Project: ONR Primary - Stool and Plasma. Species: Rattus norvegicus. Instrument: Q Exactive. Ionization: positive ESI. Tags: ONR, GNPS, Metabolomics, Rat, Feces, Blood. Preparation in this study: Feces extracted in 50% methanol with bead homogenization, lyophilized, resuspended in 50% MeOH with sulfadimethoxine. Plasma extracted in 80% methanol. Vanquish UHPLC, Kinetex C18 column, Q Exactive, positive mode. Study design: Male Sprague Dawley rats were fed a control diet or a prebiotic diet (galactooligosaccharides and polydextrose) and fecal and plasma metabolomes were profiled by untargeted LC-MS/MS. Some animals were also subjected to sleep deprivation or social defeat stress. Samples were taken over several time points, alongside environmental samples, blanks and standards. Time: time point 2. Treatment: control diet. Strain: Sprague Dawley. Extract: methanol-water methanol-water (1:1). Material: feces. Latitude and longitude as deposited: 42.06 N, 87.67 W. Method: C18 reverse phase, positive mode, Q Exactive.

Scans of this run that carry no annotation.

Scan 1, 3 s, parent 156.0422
low abundance: m/z 55.9352, 60.0815, 101.1116, 107.0702, 108.9583, 114.9650, 115.9644, 149.0314
less abundant: m/z 72.9379, 74.0972, 90.9485, 113.9641, 130.0627, 131.9744
abundant: m/z 156.0423

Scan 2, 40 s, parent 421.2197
low abundance: m/z 70.0660, 84.0815, 106.0348, 129.1027, 140.0684, 275.3267
less abundant: m/z 72.0816
abundant: m/z 421.2197

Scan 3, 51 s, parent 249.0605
low abundance: m/z 72.0813, 84.0812, 120.0808, 192.9135, 203.1184
less abundant: m/z 86.0971, 232.0728
abundant: m/z 249.0611

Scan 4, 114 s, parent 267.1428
low abundance: m/z 59.9708, 108.0008, 120.0814, 167.0889, 203.2180, 247.1291
less abundant: m/z 72.0815, 85.0404
abundant: m/z 83.0221, 207.1104, 267.1433

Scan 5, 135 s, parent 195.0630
low abundance: m/z 56.9655, 58.0636, 84.9601, 110.9557, 116.9684, 135.0802, 136.0482
less abundant: m/z 58.0660, 195.0634
abundant: m/z 135.0443

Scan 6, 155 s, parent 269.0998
low abundance: m/z 73.0996, 84.0816, 105.0705, 168.2134, 178.9992, 209.1333
less abundant: m/z 70.0657, 93.0711, 110.0723, 159.1173, 187.1125, 200.0409, 219.0730, 222.2391, 251.0900, 251.1806
abundant: m/z 269.1004

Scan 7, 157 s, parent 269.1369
low abundance: m/z 70.0658, 81.0704, 107.0857, 110.0716, 147.1169, 187.1130, 243.0910
less abundant: m/z 84.0815, 86.0969
abundant: m/z 269.1359

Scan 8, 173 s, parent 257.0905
low abundance: m/z 72.0815, 74.0070, 86.0971, 106.0934, 107.0499, 115.8584, 119.0853, 129.0467, 130.0664, 160.8082, 183.1164, 211.1498
less abundant: m/z 257.0898
abundant: m/z 140.0683

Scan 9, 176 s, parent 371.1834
low abundance: m/z 61.0403, 70.0660, 84.0815, 94.9221, 111.0558, 129.1027, 130.0522, 157.0604, 178.0098, 178.0867
less abundant: m/z 86.0969
abundant: m/z 371.1821

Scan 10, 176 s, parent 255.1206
low abundance: m/z 81.0704, 83.0864, 84.0812, 121.1012, 131.0860, 133.1015, 135.1172, 145.1010, 159.1169, 199.1486
less abundant: m/z 147.1168, 173.1329
abundant: m/z 255.1201

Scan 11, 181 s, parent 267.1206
low abundance: m/z 72.0143, 84.0816, 120.0806, 131.0161, 131.0859, 143.0858
less abundant: m/z 207.1011, 225.1289, 249.1103
abundant: m/z 267.1205

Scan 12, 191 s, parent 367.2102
low abundance: m/z 70.0658, 84.0816, 105.0709, 107.0864, 119.0865, 120.0817, 131.0858, 139.0505, 140.1688, 147.1168, 197.1346, 220.1244, 268.8210, 313.1803
less abundant: m/z 81.0708, 86.0971, 349.2007
abundant: m/z 367.2104

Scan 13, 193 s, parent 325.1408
low abundance: m/z 160.0761, 184.0725, 203.0857, 281.1603
less abundant: m/z 146.0578, 325.1399
abundant: m/z 202.0840

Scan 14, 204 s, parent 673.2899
low abundance: m/z 126.0916, 164.0707, 180.1019, 271.1444, 285.1595, 469.2561, 548.2056, 673.2914
less abundant: m/z 343.1656, 345.1773
abundant: m/z 344.1730

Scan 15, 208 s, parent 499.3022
low abundance: m/z 70.0655, 83.9150, 84.0812, 93.1091, 94.0386, 105.9048, 209.1347, 308.1097, 346.3225
less abundant: m/z 86.0969
abundant: m/z 499.3074

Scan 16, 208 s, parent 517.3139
low abundance: m/z 53.9404, 70.0663, 84.0815, 134.9441, 244.1464, 350.9623, 387.7119, 421.1075, 440.9370, 490.0444
less abundant: m/z 86.0974
abundant: m/z 517.3205

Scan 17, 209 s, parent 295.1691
low abundance: m/z 81.0706, 85.0403, 93.0705, 105.0703, 113.0601, 119.0863, 157.1016, 169.1036, 181.1005, 193.1022, 220.1249, 221.1330, 267.1381
less abundant: m/z 207.1173, 209.1331, 250.1686
abundant: m/z 249.1640, 295.1730

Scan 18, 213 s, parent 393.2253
low abundance: m/z 81.0706, 93.0707, 109.1015, 120.0811, 121.0651, 135.0805, 143.0858, 145.1021, 211.1464, 374.1977, 375.2155
less abundant: m/z 86.0972
abundant: m/z 393.2309

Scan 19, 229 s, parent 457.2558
low abundance: m/z 81.0707, 84.0814, 86.0970, 90.9381, 93.0705, 95.0862, 104.9172, 105.0705, 107.0860, 109.1020, 121.1011, 123.0803, 133.1015, 157.1014, 235.9309, 438.3052
less abundant: m/z 136.0756
abundant: m/z 457.2547

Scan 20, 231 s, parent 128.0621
low abundance: m/z 55.0551, 67.0549, 81.0707, 83.0501, 86.9645, 115.8958
less abundant: m/z 82.0658
abundant: m/z 128.0623

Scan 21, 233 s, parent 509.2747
low abundance: m/z 126.0915, 181.1047, 293.1857, 305.1866
less abundant: m/z 144.0808, 168.1019, 217.0972
abundant: m/z 180.1019

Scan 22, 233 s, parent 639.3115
low abundance: m/z 70.0660, 173.0355, 189.1107, 337.4164
less abundant: m/z 140.0683, 346.1572, 470.2406, 514.2293, 639.3105
abundant: m/z 212.0656, 224.0664, 345.1547, 389.1439

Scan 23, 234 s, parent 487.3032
low abundance: m/z 95.0864, 106.9072, 135.1175, 145.1019, 149.0970, 163.1668, 181.9251, 201.1264, 217.0828, 301.8616, 410.4551, 453.7320
less abundant: m/z 81.0703, 107.0864, 147.1170
abundant: m/z 487.3075

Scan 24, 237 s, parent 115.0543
low abundance: m/z 56.9656, 69.0707, 91.9488
less abundant: m/z 55.9353, 70.0659, 73.9384, 74.9382, 90.9482, 92.9487, 108.9587
abundant: m/z 72.9378, 115.0546

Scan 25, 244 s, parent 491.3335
low abundance: m/z 70.0660, 81.0707, 86.0974, 93.0705, 95.0863, 109.1016, 133.1015, 135.1174, 145.1013, 147.1155, 149.0950, 222.1772, 325.1884, 351.9562, 367.1293, 455.2775, 482.9209
abundant: m/z 491.3326

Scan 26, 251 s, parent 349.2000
less abundant: m/z 93.0704, 95.0860, 105.0705, 107.0858, 133.1008, 135.0807, 159.1168, 171.1177, 173.1331, 175.1120, 197.1329, 211.1483, 257.1902, 285.1852, 303.1956, 330.1753, 331.1904
abundant: m/z 349.1986

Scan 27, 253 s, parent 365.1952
less abundant: m/z 81.0707, 93.0705, 95.0863, 105.0705, 107.0861, 121.1012, 145.1012, 159.1166, 169.1013, 171.1174, 244.2278, 266.2111, 273.1849, 319.1905, 328.2368, 347.1833
abundant: m/z 119.0858, 365.1936

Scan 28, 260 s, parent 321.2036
low abundance: m/z 81.0706, 83.0863, 93.0707, 103.0174, 119.0855, 121.1017, 133.1009, 136.1123, 145.1012, 147.1178, 149.0962, 171.1165, 275.1996
less abundant: m/z 95.0860, 196.1337, 257.1892, 303.1960
abundant: m/z 321.2043

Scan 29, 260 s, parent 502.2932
low abundance: m/z 70.9761, 109.1013, 119.0852, 149.0957, 159.1165, 180.1010, 211.0708, 296.7918, 298.1990, 352.0175, 392.1932, 394.8530, 438.2970, 468.7824
abundant: m/z 502.2940

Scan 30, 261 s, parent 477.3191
low abundance: m/z 69.0705, 105.0710, 107.0860, 109.1015, 121.1014, 125.0965, 133.1011, 143.0865, 147.1169, 157.1016, 159.1173, 169.0496, 246.2561, 292.1897, 441.2628, 470.9055
less abundant: m/z 95.0860
abundant: m/z 477.3226

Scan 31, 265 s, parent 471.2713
low abundance: m/z 81.0705, 93.0704, 105.0703, 121.1013, 135.1166, 145.1007, 147.1172, 161.1326, 173.1329, 199.1469
less abundant: m/z 95.0860, 107.0860, 109.1015, 119.0859, 159.1171, 175.1477, 271.2014
abundant: m/z 471.2657

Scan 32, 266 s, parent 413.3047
less abundant: m/z 81.0707, 93.0705, 95.0859, 107.0860, 109.1015, 119.0859, 121.1014, 133.1014, 135.1171, 143.0860, 145.1011, 147.1170, 159.1166, 161.1323, 185.1328, 197.1327, 395.2962
abundant: m/z 413.3094

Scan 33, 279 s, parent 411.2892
less abundant: m/z 81.0704, 93.0705, 95.0860, 105.0705, 107.0860, 109.1016, 113.0966, 119.0858, 121.1015, 133.1014, 145.1015, 159.1170, 171.1171, 211.0940, 211.1479, 253.1952, 365.2845
abundant: m/z 411.2879

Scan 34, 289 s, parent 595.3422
low abundance: m/z 126.0919, 134.0969, 146.0607, 159.0917, 166.0868, 178.0871, 181.1049, 305.1876, 345.1808, 470.2649, 595.3486
less abundant: m/z 188.0707, 205.0977, 303.1706
abundant: m/z 180.1021

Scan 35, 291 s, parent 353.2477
low abundance: m/z 81.0705, 119.0857, 131.0858, 147.1171, 171.1167, 173.1324, 183.1166, 197.1327, 209.1332, 225.1636, 317.2271
less abundant: m/z 95.0861, 145.1014, 157.1013, 159.1170, 211.1481, 335.2377
abundant: m/z 353.2449

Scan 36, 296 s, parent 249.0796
low abundance: m/z 56.9657, 79.0547, 90.1059, 95.0861, 107.0860, 109.0494, 109.1016, 119.0857, 121.1014, 134.9467, 135.1176, 189.0914
less abundant: m/z 81.0705
abundant: m/z 249.0795

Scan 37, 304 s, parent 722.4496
low abundance: m/z 170.8454
less abundant: m/z 168.1024, 305.1863, 430.2704
abundant: m/z 180.1023

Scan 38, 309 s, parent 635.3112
low abundance: m/z 180.1025, 254.0698, 343.1377, 350.1473, 361.1439, 368.1578, 372.1600, 385.1434, 456.2171
less abundant: m/z 224.0595, 242.0701, 331.1340, 367.1546, 510.2267
abundant: m/z 349.1438

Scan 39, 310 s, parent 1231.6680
low abundance: m/z 242.0697, 331.1333, 350.1473, 361.1422, 372.1609, 385.1437, 456.2170, 635.3162
less abundant: m/z 224.0602, 367.1547, 510.2279
abundant: m/z 349.1439

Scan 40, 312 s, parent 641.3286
low abundance: m/z 225.0688, 338.1538
less abundant: m/z 212.0660, 315.1681, 349.1520
abundant: m/z 224.0661, 337.1500

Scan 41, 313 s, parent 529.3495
low abundance: m/z 191.1041, 191.1333, 345.2401, 352.9159, 361.3582, 377.2310, 406.1808, 502.1463
less abundant: m/z 140.0685, 511.3396
abundant: m/z 529.3560

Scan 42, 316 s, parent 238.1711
low abundance: m/z 56.9657, 143.0858, 206.1145, 224.1503
less abundant: m/z 215.1195, 224.1259
abundant: m/z 223.1483, 238.1717

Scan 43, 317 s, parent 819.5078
low abundance: m/z 465.2532, 470.2599
less abundant: m/z 429.2307, 448.2462
abundant: m/z 447.2422

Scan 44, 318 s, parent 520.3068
low abundance: m/z 51.9639, 140.0681, 149.1324, 317.0001, 433.7380
abundant: m/z 520.3054

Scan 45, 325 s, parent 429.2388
low abundance: m/z 173.1331, 272.1862
less abundant: m/z 81.0707, 93.0704, 95.0862, 105.0705, 107.0859, 109.1016, 119.0856, 121.1018, 135.1174, 151.0755, 159.1169, 161.1322, 287.2003, 393.2782, 411.3277
abundant: m/z 429.2352

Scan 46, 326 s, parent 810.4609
low abundance: m/z 221.2798, 224.7839, 356.2249, 426.5039, 671.9197
less abundant: m/z 62.9825, 323.1959, 355.2220, 420.1865
abundant: m/z 419.1843

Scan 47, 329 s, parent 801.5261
low abundance: m/z 414.2697
less abundant: m/z 412.2541
abundant: m/z 411.2507, 413.2658

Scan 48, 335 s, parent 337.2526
low abundance: m/z 81.0705, 95.0860, 107.0860, 109.1016, 121.1015, 133.1015, 145.1013, 157.1014, 159.1172, 173.1327, 199.1481, 209.1321, 223.1487, 227.1443
less abundant: m/z 213.1642, 227.1795, 319.2429
abundant: m/z 337.2561

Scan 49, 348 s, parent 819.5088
low abundance: m/z 430.2333, 470.2618
less abundant: m/z 429.2312, 448.2448, 465.2548
abundant: m/z 447.2421

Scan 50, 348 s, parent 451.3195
low abundance: m/z 66.0257, 91.9083, 107.0857, 121.1013, 135.1170, 145.1010, 157.0523, 213.1636, 225.0916, 227.1442, 356.2655, 374.2812
less abundant: m/z 60.0452, 337.2520, 355.2636, 373.2735
abundant: m/z 61.0405

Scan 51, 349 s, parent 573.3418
low abundance: m/z 203.0882, 281.1621, 316.1703, 328.1715, 573.3438
less abundant: m/z 146.0578, 148.0733, 327.1681
abundant: m/z 202.0840, 315.1681

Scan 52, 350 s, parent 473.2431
low abundance: m/z 95.0860, 109.1018, 135.1170, 435.2471, 449.2567
less abundant: m/z 82.9455, 437.2627
abundant: m/z 80.9485

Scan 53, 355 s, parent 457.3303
less abundant: m/z 105.0707, 107.0859, 119.0858, 123.1165, 133.1016, 147.1167, 149.1326, 159.1169
abundant: m/z 81.0705, 93.0705, 95.0861, 109.1016, 121.1015, 135.1174, 137.1329, 149.0967, 165.0913, 439.3189

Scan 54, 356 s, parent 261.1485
less abundant: m/z 99.0446, 101.0604, 119.0858, 133.1017, 135.0804, 159.0806, 161.0967, 163.0759, 173.0968, 173.1330, 197.1328, 199.1115, 201.1276, 225.1275
abundant: m/z 147.0807, 215.1434, 243.1379, 261.1520

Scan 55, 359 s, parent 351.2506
low abundance: m/z 95.0860, 126.1184, 211.8758, 334.3111
less abundant: m/z 333.1724
abundant: m/z 351.2491

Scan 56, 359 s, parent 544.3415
low abundance: m/z 84.0813, 237.0692, 240.1490, 283.0337, 405.4174
less abundant: m/z 86.0970, 544.3395
abundant: m/z 184.0737

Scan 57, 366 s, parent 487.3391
low abundance: m/z 50.9739, 65.8843, 106.0559, 110.9345, 328.2887, 329.9771
abundant: m/z 80.9485, 487.3423

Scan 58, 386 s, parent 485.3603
low abundance: m/z 107.0857, 160.1092, 223.8011, 334.3333
less abundant: m/z 80.9485, 427.2833
abundant: m/z 485.3634

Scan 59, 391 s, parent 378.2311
low abundance: m/z 320.1985, 338.2071, 356.2180, 378.2295
less abundant: m/z 319.1945
abundant: m/z 337.2049, 355.2157

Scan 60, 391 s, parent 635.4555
low abundance: m/z 338.2086, 356.2189, 378.2314
less abundant: m/z 319.1941
abundant: m/z 337.2049, 355.2156

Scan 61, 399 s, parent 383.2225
low abundance: m/z 95.0860, 107.0861, 109.1015, 119.0852, 121.1015, 131.0857, 147.1162, 213.1628
less abundant: m/z 81.0705
abundant: m/z 383.2216

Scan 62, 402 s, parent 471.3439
low abundance: m/z 64.9780, 95.0862, 99.1120, 334.1825, 395.9886, 431.3031
abundant: m/z 429.2980, 430.3005, 471.3498

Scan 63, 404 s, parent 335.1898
low abundance: m/z 56.9656, 82.9291, 88.0586, 119.0859, 120.0894, 189.0799, 196.2118, 210.0399, 239.0958, 245.1052, 257.1068, 273.2059
abundant: m/z 335.1888

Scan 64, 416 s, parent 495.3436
low abundance: m/z 57.0708, 89.0603, 98.9849, 133.0844, 357.1742, 455.3116
less abundant: m/z 155.0106, 465.3341
abundant: m/z 495.3465

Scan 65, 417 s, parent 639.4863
low abundance: m/z 340.2237, 358.2340, 393.1942, 639.4856
less abundant: m/z 321.2097, 375.2424
abundant: m/z 339.2207, 357.2314

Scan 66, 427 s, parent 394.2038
low abundance: m/z 142.8909, 156.9943, 352.1637, 353.4266, 369.1729, 394.2067
less abundant: m/z 351.1606, 353.1774, 372.1920
abundant: m/z 371.1879

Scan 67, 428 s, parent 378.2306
low abundance: m/z 338.2099, 356.2191, 378.2325
less abundant: m/z 337.2052, 373.2284
abundant: m/z 355.2159

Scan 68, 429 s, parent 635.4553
low abundance: m/z 338.2082, 356.2200, 635.4532
less abundant: m/z 337.2045, 373.2261
abundant: m/z 355.2157

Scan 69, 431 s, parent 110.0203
low abundance: m/z 55.0551, 69.0706, 72.9379, 77.9993, 90.9482
less abundant: m/z 67.0550, 88.0048, 96.0098, 97.0100
abundant: m/z 87.0046

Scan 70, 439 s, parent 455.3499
low abundance: m/z 81.0705, 147.1210, 280.2798, 346.1763, 355.2627, 385.9352, 411.3159
abundant: m/z 455.3491

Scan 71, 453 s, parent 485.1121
low abundance: m/z 76.0170, 99.8850, 159.9453
abundant: m/z 485.1133

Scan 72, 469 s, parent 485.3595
low abundance: m/z 114.0498, 231.9982, 454.6933
less abundant: m/z 321.2776
abundant: m/z 485.3612

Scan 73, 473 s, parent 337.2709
low abundance: m/z 73.9880, 195.0179, 264.8091
less abundant: m/z 64.9782, 189.0063
abundant: m/z 337.2715

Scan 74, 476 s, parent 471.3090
low abundance: m/z 50.0640, 93.9424, 175.8146, 232.7589
less abundant: m/z 80.9486
abundant: m/z 471.3068
